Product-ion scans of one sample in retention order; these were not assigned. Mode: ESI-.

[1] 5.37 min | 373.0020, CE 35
peak_mz	Relative
62.9627	208
80.9731	45
129.0179	53
198.9526	61
199.0366	999

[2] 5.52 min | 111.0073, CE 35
peak_mz	Relative
52.3809	98
55.2655	101
63.4446	102
68.9943	999
72.9918	170
92.5570	136

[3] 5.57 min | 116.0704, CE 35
peak_mz	Relative
59.0124	12
60.9916	7
116.0703	999

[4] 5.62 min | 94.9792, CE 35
peak_mz	Relative
76.9686	999
94.9792	480

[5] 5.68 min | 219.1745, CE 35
peak_mz	Relative
144.0441	7
219.1747	999

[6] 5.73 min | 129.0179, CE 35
peak_mz	Relative
55.0176	38
57.0332	381
58.9925	143
67.0175	999
68.9943	132
71.0122	47
83.0122	39
85.0280	161
129.0175	71

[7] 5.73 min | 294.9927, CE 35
peak_mz	Relative
83.0125	207
111.0075	942
120.9756	477
129.0178	224
138.9862	805
144.9952	170
155.0144	999
160.9905	40
170.9913	48
188.9852	367
189.0013	49
214.9808	36
232.9924	480
251.0029	38

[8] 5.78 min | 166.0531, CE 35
peak_mz	Relative
68.9944	44
79.9559	360
80.9638	31
166.0531	999

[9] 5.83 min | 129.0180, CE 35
peak_mz	Relative
67.0175	43
70.0283	331
72.0080	76
74.0232	56
84.0078	38
87.0440	107
88.0389	999
102.0183	249
124.9644	36

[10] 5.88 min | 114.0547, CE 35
peak_mz	Relative
66.0336	16
86.0232	9
114.0547	999

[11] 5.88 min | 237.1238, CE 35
peak_mz	Relative
61.9869	74
79.9556	16
94.0984	12
114.0548	32
121.0276	31
155.1255	11
156.1246	13
166.0530	313
167.2133	12
193.1333	140
237.1237	999

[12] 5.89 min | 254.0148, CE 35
peak_mz	Relative
61.9870	999
178.0167	36

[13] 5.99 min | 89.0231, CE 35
peak_mz	Relative
55.9414	75
59.0125	161
63.9316	80
72.9919	118
74.9893	999
75.9608	135

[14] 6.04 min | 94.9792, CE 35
peak_mz	Relative
76.9686	999
94.9791	504

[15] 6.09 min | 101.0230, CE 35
peak_mz	Relative
56.9944	999
57.0332	36
60.9917	555
71.0124	73
73.0281	41
99.0413	30

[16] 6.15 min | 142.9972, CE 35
peak_mz	Relative
56.9944	999
57.0549	84
58.0285	159
59.0124	245
71.0124	637
73.0392	119
83.0126	173
83.0490	270
84.0443	100
87.0074	236
88.0390	981
101.0593	348
101.0708	246
102.0546	169
103.0499	233
115.0021	275

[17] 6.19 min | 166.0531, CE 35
peak_mz	Relative
68.9943	62
79.9559	367
80.9637	32
124.0059	27
166.0531	999

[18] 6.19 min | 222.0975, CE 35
peak_mz	Relative
57.0332	102
59.0124	100
59.9839	107
60.9917	999
71.0125	102
73.0281	369
83.0123	42
84.0441	34
87.0073	55
101.0230	341
130.0496	109

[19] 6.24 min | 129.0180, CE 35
peak_mz	Relative
55.0175	33
57.0332	410
58.9925	387
67.0175	999
68.9943	346
71.0124	32
83.0123	77
85.0279	192
129.0179	84

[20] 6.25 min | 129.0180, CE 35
peak_mz	Relative
70.0283	229
72.9917	173
85.0279	41
86.0233	126
87.0438	93
88.0390	799
114.0183	999

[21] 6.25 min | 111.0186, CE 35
peak_mz	Relative
55.0176	111
71.0125	46
83.0124	999
111.0187	779

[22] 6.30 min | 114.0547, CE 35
peak_mz	Relative
66.0335	16
71.0125	22
86.0230	7
114.0547	999

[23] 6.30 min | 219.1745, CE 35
peak_mz	Relative
60.9918	42
99.0435	10
219.1748	999

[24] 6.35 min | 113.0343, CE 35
peak_mz	Relative
57.0332	202
66.0335	174
68.9943	793
72.9918	108
74.8778	82
84.0202	121
85.0280	999
89.0641	69

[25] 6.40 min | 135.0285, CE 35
peak_mz	Relative
59.0125	55
71.0125	45
72.9917	142
75.0073	999
89.0230	75
117.0179	88
135.0285	738

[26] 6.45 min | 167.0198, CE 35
peak_mz	Relative
68.9943	67
69.0082	25
96.0189	90
97.0029	21
124.0139	584
142.0242	26
167.0199	999

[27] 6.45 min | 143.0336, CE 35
peak_mz	Relative
51.0813	102
56.9944	939
59.0125	231
60.9916	148
71.0125	999
71.9670	103
83.0489	172
87.0073	370
88.0387	104
99.1356	116
100.9843	254
101.0594	372
102.0543	165
115.0024	465
127.0023	122

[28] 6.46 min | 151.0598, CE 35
peak_mz	Relative
59.0122	215
71.0124	999
78.9397	217
78.9577	939
82.9797	215
122.0356	274

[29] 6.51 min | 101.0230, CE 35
peak_mz	Relative
56.9944	999
57.0331	44
60.9917	576
71.0124	74
73.0280	31
99.0420	38
101.0227	40

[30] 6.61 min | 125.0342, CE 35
peak_mz	Relative
52.3247	97
57.6208	104
58.2759	118
69.0330	133
81.0444	999
86.5389	130
101.6643	132
103.4579	125

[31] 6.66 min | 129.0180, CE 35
peak_mz	Relative
57.0332	405
58.9925	590
67.0175	999
68.9943	440
71.0125	49
74.0233	42
83.0122	78
85.0281	389
111.0073	36
129.0179	93

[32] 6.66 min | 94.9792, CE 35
peak_mz	Relative
76.9686	999
94.9792	518

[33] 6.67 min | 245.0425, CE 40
peak_mz	Relative
59.0125	43
60.9917	38
71.0123	32
78.9576	657
89.0232	41
96.9682	35
101.0230	75
112.9866	35
119.0335	48
152.9946	999
171.0052	564
245.0424	221

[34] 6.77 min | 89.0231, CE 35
peak_mz	Relative
59.0123	126
72.9918	309
74.9894	999
75.9610	130
89.0231	100

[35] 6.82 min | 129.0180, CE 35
peak_mz	Relative
57.0333	399
68.8802	241
71.0126	365
74.0235	488
85.0282	594
87.0438	999
87.0552	519
88.0389	430
112.0391	574

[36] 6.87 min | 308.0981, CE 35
peak_mz	Relative
87.0074	999
98.0597	177
170.0447	130

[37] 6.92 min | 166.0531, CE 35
peak_mz	Relative
68.9943	77
75.0072	12
79.9559	356
80.9637	33
124.0140	35
166.0531	999

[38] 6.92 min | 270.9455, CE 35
peak_mz	Relative
78.9174	999

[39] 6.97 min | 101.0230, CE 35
peak_mz	Relative
55.0175	60
56.9944	999
59.0123	35
60.9917	544
71.0123	111
73.0281	54
83.0123	65
99.0413	43
101.0229	51

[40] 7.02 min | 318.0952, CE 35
peak_mz	Relative
60.9917	226
78.9576	443
96.9682	82
122.9839	46
124.9995	347
152.9946	254
167.0102	40
171.0051	999
181.0259	65
182.0576	116
197.0210	275
226.0479	89

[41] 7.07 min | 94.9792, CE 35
peak_mz	Relative
76.9686	999
94.9792	523

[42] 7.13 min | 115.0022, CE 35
peak_mz	Relative
59.0124	36
68.9945	48
71.0124	999
71.0488	72
86.0314	69
87.0072	62
87.0348	87
115.0025	63

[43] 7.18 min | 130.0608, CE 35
peak_mz	Relative
88.0390	999

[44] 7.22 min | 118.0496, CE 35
peak_mz	Relative
59.0125	194
71.0124	85
72.0077	902
74.0233	999
89.0416	80
118.0496	367

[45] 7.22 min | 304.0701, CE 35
peak_mz	Relative
79.9559	67
124.0060	999

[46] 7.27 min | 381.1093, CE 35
peak_mz	Relative
79.9558	38
124.0060	999

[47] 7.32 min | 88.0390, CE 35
peak_mz	Relative
88.0138	7
88.0185	20
88.0390	999
88.0620	15

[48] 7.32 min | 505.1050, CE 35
peak_mz	Relative
124.0059	999

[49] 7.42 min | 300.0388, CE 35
peak_mz	Relative
71.0124	41
79.9558	40
115.0023	173
124.0060	999
175.0236	242

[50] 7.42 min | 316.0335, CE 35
peak_mz	Relative
79.9559	45
88.0390	119
124.0060	999

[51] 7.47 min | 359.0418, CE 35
peak_mz	Relative
61.0088	39
83.0124	128
85.0280	41
95.0124	176
111.0074	52
113.0230	57
115.0023	58
139.0023	217
139.0187	50
157.0129	67
175.0235	148
201.0201	999
219.0312	45
359.0415	31

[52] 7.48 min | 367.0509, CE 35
peak_mz	Relative
57.0332	77
59.0124	65
71.0124	211
83.0124	46
85.0281	66
87.0073	571
89.0230	60
101.0230	165
111.0074	44
115.0023	698
129.0179	156
147.0286	59
175.0236	999

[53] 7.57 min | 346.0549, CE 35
peak_mz	Relative
78.9576	999
96.9682	357
134.0458	153
150.9789	54
346.0558	34

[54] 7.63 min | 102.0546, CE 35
peak_mz	Relative
59.0123	38
60.0077	999
72.0077	298
74.0234	327

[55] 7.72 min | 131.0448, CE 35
peak_mz	Relative
71.0579	302
90.9697	492
104.9996	316
115.0029	391
115.0401	641
116.0237	999

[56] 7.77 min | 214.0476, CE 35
peak_mz	Relative
78.9576	623
140.0104	999
152.9946	249
214.0478	380

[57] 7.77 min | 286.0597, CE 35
peak_mz	Relative
79.9558	63
80.9637	84
124.0059	59
136.0060	37
166.0167	999

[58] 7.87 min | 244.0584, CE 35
peak_mz	Relative
60.9917	591
78.9576	999
95.9603	306
96.9682	691
122.9838	252
138.9789	41
152.0105	217

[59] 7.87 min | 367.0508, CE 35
peak_mz	Relative
57.0332	148
59.0124	86
71.0124	234
83.0124	90
85.0281	97
87.0073	999
89.0230	131
101.0229	392
111.0075	92
115.0023	380
119.0334	42
129.0178	214
147.0286	110
175.0235	527
191.0186	56

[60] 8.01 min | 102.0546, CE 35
peak_mz	Relative
60.0077	218
72.0077	994
74.0233	999

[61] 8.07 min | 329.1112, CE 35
peak_mz	Relative
102.0546	287
128.0339	346
146.0446	999

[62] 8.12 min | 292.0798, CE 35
peak_mz	Relative
79.9559	66
80.9637	75
124.0059	42
137.0094	39
168.0234	999

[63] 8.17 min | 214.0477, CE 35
peak_mz	Relative
78.9576	629
140.0104	999
152.9946	242
214.0477	372

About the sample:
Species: Mus musculus
Instrument: Thermo Q Exactive Orbitrap
Sample: genotype: Akita diabetic dam; treatment: 13C-glucose infusion of dam for 3 hours; time: embryonic day 18; material: fetal brain; health: diabetic pregnancy (hyperglycemic); chromatography: HILIC; SeQuant ZIC-HILIC (150 x 2.1mm,5um)
Project: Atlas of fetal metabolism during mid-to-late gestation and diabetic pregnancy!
